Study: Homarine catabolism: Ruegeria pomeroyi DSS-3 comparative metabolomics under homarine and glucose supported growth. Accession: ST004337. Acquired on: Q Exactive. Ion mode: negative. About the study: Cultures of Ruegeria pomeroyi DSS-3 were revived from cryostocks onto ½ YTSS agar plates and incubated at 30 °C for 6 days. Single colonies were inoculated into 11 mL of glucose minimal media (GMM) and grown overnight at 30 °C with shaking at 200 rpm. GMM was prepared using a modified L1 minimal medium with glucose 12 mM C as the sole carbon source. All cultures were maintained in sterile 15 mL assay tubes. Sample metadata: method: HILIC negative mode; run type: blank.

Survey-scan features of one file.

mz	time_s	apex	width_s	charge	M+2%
79.0288	1328	4.4e4	16	-	-
82.9596	1328	4.3e4	16	-	-
199.0732	1328	3.9e4	11	-	-
192.0770	1328	3.5e4	17	-	-
124.0140	1328	3.5e4	5	-	-
160.0700	1328	3.3e4	10	-	-
112.0503	1328	3.2e4	19	-	-
93.0274	1328	3.0e4	10	-	-
96.0441	1328	2.9e4	24	-	-
156.0405	1329	4.3e4	71	-	-
119.0351	1329	3.6e4	16	-	-
165.0184	1329	3.2e4	20	-	-
217.0725	1330	4.4e4	24	-	-
155.0353	1330	4.0e4	13	-	-
147.0189	1330	3.8e4	44	-	-
196.0621	1330	3.1e4	13	-	-
61.0164	1331	1.6e5	14	-	-
93.0194	1331	3.2e4	17	-	-
284.2676	1331	2.9e4	16	-	-
154.9463	1332	1.7e5	135	-	-
107.0367	1332	5.9e4	37	-	-
142.0399	1332	5.5e4	29	-	-
219.0882	1332	4.2e4	14	-	-
122.0712	1332	3.9e4	14	-	-
139.0138	1332	3.6e4	23	-	-
84.0442	1332	3.6e4	13	-	-
115.0056	1332	3.5e4	4	-	-
121.0589	1332	3.4e4	5	-	-
71.0125	1333	3.4e4	9	-	-
178.0727	1333	2.9e4	7	-	-
61.0034	1334	5.9e4	21	-	-
194.9392	1334	5.0e4	92	-	-
121.0507	1335	2.9e5	5	-	-
174.9538	1335	4.7e4	51	-	-
238.8884	1335	4.6e4	28	-	-
227.3245	1336	3.9e4	14	-	-
211.0733	1336	3.9e4	8	-	-
294.9033	1336	3.8e4	11	-	-
125.0708	1336	3.2e4	16	-	-
69.0162	1336	3.1e4	9	-	-
124.0586	1336	3.0e4	7	-	-
61.0364	1337	3.6e4	15	-	-
314.8864	1338	2.9e4	6	-	-
320.8955	1339	4.4e4	34	-	-
189.0411	1340	3.4e4	6	-	-
113.0231	1342	3.7e4	10	-	-
254.9189	1342	2.9e4	12	-	-
61.0167	1343	1.9e5	4	-	-
235.1209	1343	3.6e4	31	-	-
115.0056	1343	3.2e4	9	-	-
135.0382	1343	3.0e4	11	-	-
220.0833	1343	3.0e4	7	-	-
185.0461	1344	3.4e4	6	-	-
128.0090	1344	3.0e4	5	-	-
196.0622	1345	5.1e4	12	-	-
213.0874	1345	3.2e4	10	-	-
61.0165	1347	9.3e4	9	-	-
220.9357	1347	4.0e4	23	-	-
102.0184	1347	3.2e4	22	-	-
227.3233	1348	4.3e4	9	-	-
61.0254	1348	4.2e4	20	-	-
127.0137	1348	4.0e4	22	-	-
158.0349	1348	3.8e4	6	-	-
154.9588	1348	3.6e4	17	-	-
294.9036	1349	3.0e4	8	-	-
228.9314	1350	7.4e4	124	-	-
188.9386	1353	6.5e4	120	-	-
173.9566	1353	6.0e4	51	-	-
254.9190	1353	3.1e4	9	-	-
80.9155	1353	3.1e4	9	-	-
71.0125	1353	3.1e4	8	-	-
172.9161	1353	3.0e4	18	-	-
157.9083	1354	3.2e4	12	-	-
165.0184	1354	3.1e4	20	-	-
227.3215	1355	5.3e4	44	-	-
122.0712	1356	5.4e4	13	-	-
121.0507	1357	3.1e5	28	-	-
243.0997	1359	4.4e4	25	-	-
199.1697	1359	4.1e4	39	-	-
117.0446	1359	3.2e4	12	-	-
181.0723	1362	3.0e4	11	-	-
158.0543	1363	3.8e4	11	-	-
336.8987	1363	3.8e4	36	-	-
88.9867	1363	3.6e4	47	-	-
93.0275	1364	3.2e4	9	-	-
147.0189	1365	3.8e4	16	-	-
226.0730	1366	4.5e4	12	-	-
121.0589	1366	3.6e4	18	-	-
61.0166	1367	1.7e5	9	-	-
199.0731	1367	3.7e4	16	-	-
110.0428	1368	1.3e5	33	-	-
82.9597	1368	3.7e4	17	-	-
314.8862	1368	3.7e4	22	-	-
244.9053	1368	3.5e4	62	-	-
124.0140	1368	3.3e4	18	-	-
118.0078	1369	6.4e4	59	-	-
117.0179	1370	7.1e4	38	-	-
122.0429	1370	3.4e4	12	-	-
83.0319	1371	3.6e4	11	-	-
108.0272	1372	4.6e4	12	-	-
123.0552	1372	3.2e5	160	-	-
115.0056	1373	3.4e4	8	-	-
61.0092	1374	5.7e4	11	-	-
113.0344	1375	2.1e5	23	-	-
169.0510	1376	5.4e4	54	-	-
243.0999	1376	4.2e4	9	-	-
188.0934	1376	3.6e4	12	-	-
61.0261	1377	6.0e4	22	-	-
103.0388	1377	5.3e4	14	-	-
96.0316	1377	3.4e4	12	-	-
107.0367	1378	6.7e4	11	-	-
215.0933	1378	4.3e4	17	-	-
126.0661	1378	3.8e4	9	-	-
155.0352	1378	3.6e4	5	-	-
188.0457	1378	3.0e4	7	-	-
119.0351	1380	3.8e4	5	-	-
238.8884	1381	5.0e4	39	-	-
207.0518	1381	4.7e4	20	-	-
214.9331	1381	4.3e4	19	-	-
244.9049	1381	3.8e4	10	-	-
171.1381	1382	5.9e4	20	-	-
96.9835	1382	5.5e4	26	-	-
246.9296	1382	5.3e4	24	-	-
132.0291	1382	4.7e4	21	-	-
241.0840	1382	4.7e4	37	-	-
163.0697	1382	3.7e4	11	-	-
172.9161	1382	3.6e4	21	-	-
116.0242	1383	1.7e5	24	-	-
233.0676	1383	5.1e4	6	-	-
123.0664	1383	4.4e4	19	-	-
93.0194	1383	3.5e4	12	-	-
152.0819	1383	3.2e4	8	-	-
135.0665	1384	9.5e4	32	-	-
149.0822	1384	6.0e4	5	-	-
174.0413	1384	5.0e4	9	-	-
152.0342	1384	4.8e4	15	-	-
176.0651	1384	4.6e4	9	-	-
128.0454	1384	3.6e4	7	-	-
190.9179	1385	5.8e4	30	-	-
61.0057	1385	5.7e4	71	-	-
146.0461	1385	3.9e4	13	-	-
148.0617	1386	3.8e4	22	-	-
188.9537	1387	5.9e4	35	-	-
129.0545	1387	4.5e4	69	-	-
254.9189	1388	5.5e4	38	-	-
168.9603	1388	3.1e4	13	-	-
222.9145	1389	1.8e5	59	-	-
119.0351	1389	4.8e4	7	-	-
180.9573	1390	9.2e4	60	-	-
103.0289	1390	4.4e4	8	-	-
204.9126	1391	4.0e4	78	-	-
280.9051	1392	5.1e4	32	-	-
328.8789	1392	5.0e4	44	-	-
163.0697	1392	3.9e4	10	-	-
94.9629	1393	5.0e4	16	-	-
132.0386	1393	4.3e4	7	-	-
140.0454	1394	3.4e5	21	-	-
262.9073	1394	9.3e4	37	-	-
158.0714	1394	5.4e4	61	-	-
152.0819	1394	4.8e4	6	-	-
199.0731	1394	4.8e4	10	-	-
94.0285	1394	2.8e5	20	-	-
117.0193	1394	1.1e5	8	-	-
164.0568	1394	6.1e4	21	-	-
155.0354	1394	5.7e4	17	-	-
106.0160	1394	5.6e4	9	-	-
116.9584	1394	4.7e4	33	-	-
148.0619	1394	4.5e4	4	-	-
99.0074	1394	4.1e4	8	-	-
128.0341	1395	1.7e5	41	-	-
61.0168	1396	2.1e5	7	-	-
192.0407	1396	6.6e4	10	-	-
235.0833	1396	5.2e4	9	-	-
148.9609	1397	1.1e5	33	-	-
154.9588	1397	7.1e4	32	-	-
196.9350	1397	6.8e4	34	-	-
322.8622	1397	4.7e4	28	-	-
126.0660	1397	4.4e4	7	-	-
195.0880	1397	4.2e4	9	-	-
61.0163	1398	1.4e5	21	-	-
164.9385	1398	1.0e5	17	-	-
95.0601	1398	7.1e4	28	-	-
157.0112	1398	5.6e4	71	-	-
77.0132	1398	5.4e4	9	-	-
188.0934	1398	4.7e4	8	-	-
242.1044	1398	4.3e4	12	-	-
255.0999	1399	5.4e4	25	-	-
192.0884	1399	5.3e4	8	-	-
80.0107	1399	4.2e4	14	-	-
76.9687	1400	3.2e5	106	-	-
94.0034	1400	2.0e5	11	-	-
214.0811	1400	7.8e4	30	-	-
147.0189	1400	5.2e4	21	-	-
161.0347	1401	5.1e4	12	-	-
116.9583	1401	4.6e4	10	-	-
140.9645	1402	8.7e4	61	-	-
115.0055	1403	5.0e4	5	-	-
228.0698	1403	4.6e4	12	-	-
123.3927	1403	3.6e4	11	-	-
256.8904	1404	1.1e5	54	-	-
78.9577	1404	8.8e4	64	-	-
61.0041	1404	8.7e4	21	-	-
84.0442	1404	6.4e4	27	-	-
157.9084	1404	5.4e4	22	-	-
116.9273	1405	1.5e5	24	-	-
283.2641	1407	7.1e4	13	-	-
149.0822	1407	4.6e4	15	-	-
257.0793	1407	3.7e4	7	-	-
116.0242	1408	3.1e5	24	-	-
117.0193	1408	1.1e5	19	-	-
80.0122	1408	6.7e4	8	-	-
61.0260	1408	5.3e4	32	-	-
98.9478	1409	5.1e4	6	-	-
88.0391	1410	6.0e4	16	-	-
280.9054	1410	4.8e4	7	-	-
174.0776	1411	1.2e5	15	-	-
123.0664	1411	8.2e4	9	-	-
61.0265	1411	6.7e4	5	-	-
172.0703	1411	5.3e4	10	-	-
108.0079	1411	4.9e4	7	-	-
184.0621	1412	1.2e5	45	-	-
172.9695	1412	1.1e5	89	-	-
141.0005	1412	5.2e4	5	-	-
251.0784	1412	5.1e4	8	-	-
139.0137	1414	1.1e5	10	-	-
210.0780	1414	8.0e4	22	-	-
160.9090	1415	8.0e4	15	-	-
406.9022	1415	6.9e4	45	-	-
248.0786	1415	6.2e4	18	-	-
119.0432	1415	8.2e4	23	-	-
195.0880	1415	7.6e4	12	-	-
205.1591	1415	7.1e4	15	-	-
240.0889	1415	6.4e4	11	-	-
259.0948	1415	5.9e4	5	-	-
61.0087	1416	1.1e5	28	-	-
163.0698	1416	8.7e4	8	-	-
229.0839	1416	7.7e4	38	-	-
196.9351	1416	7.5e4	9	-	-
243.0997	1416	6.2e4	35	-	-
158.9077	1416	6.1e4	23	-	-
186.0666	1416	5.7e4	14	-	-
218.1044	1416	5.7e4	6	-	-
80.9155	1416	4.3e4	7	-	-
61.0166	1417	2.2e5	7	-	-
236.0787	1417	7.2e4	7	-	-
160.0700	1417	6.4e4	23	-	-
169.0246	1417	6.4e4	10	-	-
96.9836	1417	5.4e4	12	-	-
151.0378	1417	5.4e4	9	-	-
117.0195	1418	2.1e5	9	-	-
61.0036	1418	9.0e4	9	-	-
152.0819	1418	8.5e4	18	-	-
216.0522	1418	7.8e4	15	-	-
199.0729	1418	6.2e4	10	-	-
185.0563	1418	4.8e4	8	-	-
126.0297	1419	3.4e5	18	-	-
162.0776	1419	9.9e4	31	-	-
250.9475	1420	9.6e4	14	-	-
214.0792	1420	9.3e4	18	-	-
230.1043	1420	9.0e4	26	-	-
108.0320	1420	6.0e4	11	-	-
193.0360	1421	6.6e4	8	-	-
96.9683	1422	2.6e5	76	-	-
117.0195	1422	2.3e5	5	-	-
136.0393	1422	8.0e4	24	-	-
196.0358	1422	6.6e4	11	-	-
100.9843	1423	2.1e5	176	-	-
123.0300	1423	1.5e5	19	-	-
121.0283	1423	9.0e4	11	-	-
97.0111	1423	6.8e4	18	-	-
215.0681	1423	5.7e4	21	-	-
100.0221	1423	5.6e4	22	-	-
234.0994	1424	1.0e5	23	-	-
77.0132	1424	8.7e4	15	-	-
162.0412	1424	6.9e4	25	-	-
104.0340	1424	4.0e4	4	-	-
125.0538	1425	7.5e4	52	-	-
198.0779	1426	1.4e5	44	-	-
214.0807	1426	1.1e5	29	-	-
154.9588	1426	7.6e4	9	-	-
136.9982	1426	5.3e4	4	-	-
122.9664	1426	5.3e4	8	-	-
227.0684	1426	5.3e4	9	-	-
134.0712	1427	1.8e5	30	-	-
226.0729	1427	1.2e5	32	-	-
204.0885	1427	1.2e5	65	-	-
192.0601	1427	1.0e5	9	-	-
204.0773	1427	9.8e4	11	-	-
80.0127	1427	8.5e4	14	-	-
243.0997	1427	8.5e4	15	-	-
90.0182	1427	7.7e4	7	-	-
166.9565	1427	7.4e4	14	-	-
202.0615	1427	7.0e4	5	-	-
205.0362	1427	6.1e4	7	-	-
80.0003	1427	5.8e4	5	-	-
234.0631	1427	5.8e4	8	-	-
96.9762	1428	2.2e5	55	-	-
122.0712	1428	1.1e5	36	-	-
229.0727	1428	1.0e5	19	-	-
82.0479	1428	7.6e4	25	-	-
194.0677	1428	7.4e4	11	-	-
148.0617	1428	7.1e4	13	-	-
200.0936	1428	6.2e4	6	-	-
158.0461	1429	1.6e5	20	-	-
328.9250	1429	1.3e5	43	-	-
156.0557	1429	1.1e5	11	-	-
84.9894	1429	1.0e5	20	-	-
164.9385	1429	1.0e5	12	-	-
215.0932	1429	7.5e4	26	-	-
183.0668	1429	7.3e4	17	-	-
146.0460	1429	7.2e4	9	-	-
208.0835	1429	5.7e4	9	-	-
121.0282	1431	1.0e5	7	-	-
140.9645	1431	8.2e4	12	-	-
259.0949	1431	8.1e4	11	-	-
215.0736	1431	7.5e4	14	-	-
241.0839	1432	7.6e4	15	-	-
61.0358	1433	1.5e5	11	-	-
153.0771	1433	6.5e4	13	-	-
242.1043	1433	5.3e4	6	-	-
117.0195	1434	2.1e5	11	-	-
185.0824	1434	1.0e5	20	-	-
201.0412	1434	8.5e4	10	-	-
179.0647	1434	6.5e4	12	-	-
271.0949	1434	6.0e4	10	-	-
188.0571	1435	2.3e5	49	-	-
61.0172	1435	1.9e5	8	-	-
135.0382	1435	1.7e5	82	-	-
176.0821	1435	1.3e5	41	-	-
61.0088	1435	1.3e5	17	-	-
258.0996	1435	9.4e4	20	-	-
149.0823	1435	9.3e4	31	-	-
166.0535	1435	9.0e4	9	-	-
137.0710	1435	7.8e4	15	-	-
170.0462	1435	6.8e4	7	-	-
140.0536	1435	5.8e4	7	-	-
123.3926	1435	4.3e4	8	-	-
151.0615	1436	3.0e5	92	-	-
96.0554	1436	2.7e5	89	-	-
108.0555	1436	2.4e5	92	-	-
92.0322	1436	2.3e5	78	-	-
203.0932	1436	1.2e5	51	-	-
80.0127	1436	1.1e5	12	-	-
118.0133	1436	1.0e5	15	-	-
250.0945	1436	9.5e4	21	-	-
237.0627	1436	9.4e4	9	-	-
131.0446	1436	8.9e4	31	-	-
70.0286	1436	8.1e4	18	-	-
163.0698	1436	7.5e4	24	-	-
115.0218	1436	6.1e4	8	-	-
163.0253	1436	1.0e5	48	-	-
169.0511	1438	7.2e4	13	-	-
152.0819	1438	6.5e4	15	-	-
215.0680	1438	6.3e4	10	-	-
160.0619	1438	2.0e5	80	-	-
202.0617	1438	9.0e4	9	-	-
181.0359	1438	8.6e4	16	-	-
126.0549	1438	6.6e4	23	-	-
100.0220	1438	6.6e4	7	-	-
143.0353	1439	1.1e5	100	-	-
75.0187	1439	1.0e5	28	-	-
276.0737	1439	8.1e4	7	-	-
141.0488	1439	8.1e4	23	-	-
156.0558	1439	7.4e4	6	-	-
197.0564	1439	6.4e4	15	-	-
120.0318	1439	6.0e4	14	-	-
174.0300	1440	1.3e5	16	-	-
246.0630	1440	7.6e4	10	-	-
111.0381	1440	6.4e4	20	-	-
134.0429	1440	6.2e4	12	-	-
123.0382	1441	2.5e5	76	-	-
119.0476	1441	8.1e4	12	-	-
255.1000	1441	8.1e4	20	-	-
229.0727	1441	7.9e4	16	-	-
139.0695	1441	5.6e4	6	-	-
132.0192	1442	2.7e5	32	-	-
80.0128	1442	1.3e5	7	-	-
234.0994	1442	9.4e4	43	-	-
201.0412	1442	9.2e4	9	-	-
113.0231	1442	8.0e4	7	-	-
210.0878	1442	6.1e4	7	-	-
61.0031	1442	5.8e4	8	-	-
239.0784	1445	1.0e5	27	-	-
131.0087	1445	9.8e4	19	-	-
204.0773	1445	8.0e4	8	-	-
278.0893	1445	7.0e4	6	-	-
69.0162	1446	3.2e5	20	-	-
117.0196	1446	2.8e5	11	-	-
167.0566	1446	2.5e5	78	-	-
64.0180	1446	1.2e5	21	-	-
150.0492	1446	8.2e4	9	-	-
190.0808	1446	7.1e4	15	-	-
152.0092	1446	7.0e4	15	-	-
158.0713	1446	4.8e4	9	-	-
96.0272	1447	1.6e5	47	-	-
229.0839	1447	5.2e4	7	-	-
73.0282	1449	2.0e5	87	-	-
231.0883	1449	1.1e5	19	-	-
61.0358	1449	9.5e4	9	-	-
213.0728	1449	8.9e4	37	-	-
